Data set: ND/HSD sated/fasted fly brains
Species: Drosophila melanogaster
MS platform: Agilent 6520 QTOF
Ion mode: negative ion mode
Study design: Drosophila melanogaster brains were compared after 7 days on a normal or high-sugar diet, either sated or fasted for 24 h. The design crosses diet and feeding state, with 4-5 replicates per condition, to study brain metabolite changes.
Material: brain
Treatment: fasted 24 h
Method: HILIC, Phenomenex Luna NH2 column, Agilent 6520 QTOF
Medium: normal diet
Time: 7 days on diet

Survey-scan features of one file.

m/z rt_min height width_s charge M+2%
430.833 35.24 6.4e2 45 - -
380.903 35.26 9.1e2 98 1 -
214.911 35.26 8.0e2 21 - -
120.040 35.28 9.1e2 10 - -
1034.998 35.29 7.5e2 14 - -
254.902 35.29 6.4e2 8 - -
417.072 35.31 7.4e2 33 - -
199.170 35.34 7.3e2 46 - -
209.067 35.34 7.3e2 24 - -
370.865 35.38 7.9e2 8 - -
311.905 35.39 7.8e2 22 - -
253.019 35.39 7.4e2 8 - -
691.977 35.41 1.0e3 16 - -
1034.989 35.41 8.8e2 55 - -
120.037 35.41 8.7e2 10 - -
177.039 35.43 9.5e2 57 - -
356.846 35.43 6.9e2 33 - -
260.917 35.46 7.8e2 24 - -
176.929 35.48 7.2e2 13 - -
417.071 35.49 6.3e2 16 - -
318.887 35.53 1.0e3 33 - -
212.914 35.54 7.3e2 33 - -
227.201 35.54 7.1e2 110 - -
518.853 35.56 1.1e3 11 1 -
259.921 35.56 1.0e3 20 - -
253.021 35.56 9.1e2 15 - -
272.879 35.56 7.6e2 20 - -
314.905 35.58 6.6e2 21 - -
247.045 35.59 1.2e3 10 - -
214.913 35.59 8.8e2 56 - -
330.917 35.59 8.1e2 15 - -
233.048 35.61 1.2e3 10 - -
177.043 35.61 1.1e3 7 - -
370.869 35.63 7.6e2 35 - -
234.923 35.64 1.3e3 5 - -
176.926 35.64 6.8e2 7 - -
186.972 35.66 7.2e2 36 - -
457.831 35.69 8.4e2 42 - -
354.856 35.69 6.9e2 28 - -
535.809 35.71 8.4e2 45 - -
120.037 35.71 7.2e2 16 - -
152.932 35.74 6.6e2 34 - -
247.052 35.76 1.0e3 6 - -
552.814 35.76 6.9e2 12 - -
271.083 35.76 6.3e2 10 - -
235.181 35.79 8.8e2 47 - -
310.902 35.81 1.5e3 48 - -
138.939 35.81 8.7e2 20 - -
330.918 35.81 6.7e2 10 - -
233.045 35.83 1.3e3 40 - -
121.030 35.83 8.9e2 27 - -
259.918 35.83 7.5e2 13 - -
199.172 35.83 6.9e2 15 - -
150.937 35.84 9.1e2 30 - -
270.881 35.88 1.7e3 105 - -
395.868 35.88 1.4e3 20 - -
135.971 35.91 7.0e2 32 - -
141.016 35.93 8.8e2 72 - -
314.899 35.93 6.6e2 26 - -
205.159 35.93 6.6e2 18 - -
518.844 35.94 9.1e2 9 - -
193.054 35.96 1.2e3 78 - -
177.041 35.96 1.0e3 40 - -
134.973 35.96 7.9e2 73 - -
176.929 35.98 8.6e2 17 - -
691.980 35.98 7.5e2 14 - -
209.065 35.98 7.5e2 12 - -
417.071 35.98 6.3e2 13 - -
294.887 36.01 7.7e2 18 - -
259.921 36.03 6.8e2 18 - -
370.870 36.04 7.6e2 19 - -
150.935 36.06 1.1e3 12 - -
212.075 36.06 8.8e2 10 - -
370.864 36.06 7.2e2 20 - -
176.933 36.06 6.7e2 9 - -
176.979 36.06 6.5e2 5 - -
287.912 36.13 6.6e2 20 - -
168.962 36.14 6.6e2 12 - -
205.160 36.16 6.6e2 22 - -
257.926 36.18 8.1e2 10 - -
254.905 36.19 8.5e2 38 - -
311.906 36.19 6.6e2 9 - -
374.853 36.19 6.3e2 22 - -
193.054 36.21 1.1e3 42 - -
807.990 36.21 6.5e2 28 - -
330.915 36.24 7.8e2 23 - -
199.168 36.24 7.3e2 16 - -
209.932 36.24 6.9e2 40 - -
150.935 36.26 8.8e2 12 - -
152.931 36.26 7.4e2 16 - -
150.938 36.28 8.5e2 15 - -
247.048 36.29 1.2e3 31 - -
173.076 36.29 6.6e2 57 - -
1042.039 36.31 6.4e2 22 - -
176.929 36.34 7.3e2 18 - -
310.899 36.41 1.4e3 21 - -
311.906 36.43 6.7e2 12 - -
364.892 36.43 6.6e2 15 - -
415.873 36.43 6.3e2 51 - -
535.809 36.43 6.3e2 17 - -
253.020 36.44 9.6e2 28 - -
121.028 36.44 8.5e2 6 - -
150.939 36.44 8.1e2 32 - -
287.914 36.44 7.3e2 15 - -
193.056 36.46 1.1e3 10 - -
380.903 36.46 7.6e2 19 - -
356.991 36.46 7.1e2 10 - -
235.179 36.46 6.8e2 14 - -
138.019 36.48 6.7e2 30 - -
194.939 36.54 1.6e3 10 - -
534.804 36.54 1.1e3 14 - -
152.034 36.54 7.0e2 9 - -
440.875 36.56 7.9e2 19 - -
235.183 36.56 7.2e2 21 - -
1034.989 36.58 1.0e3 23 - -
358.879 36.58 8.1e2 49 - -
473.849 36.59 7.8e2 8 - -
807.990 36.62 6.7e2 31 - -
330.915 36.62 6.3e2 10 - -
194.936 36.71 1.6e3 22 - -
177.040 36.72 8.3e2 14 - -
249.026 36.74 1.2e3 7 - -
199.171 36.74 6.9e2 28 - -
370.868 36.74 6.5e2 33 - -
253.021 36.76 8.4e2 8 - -
214.912 36.81 8.1e2 12 - -
235.178 36.81 7.2e2 10 - -
121.028 36.84 7.6e2 7 - -
186.973 36.84 7.3e2 58 - -
194.938 36.92 1.3e3 6 - -
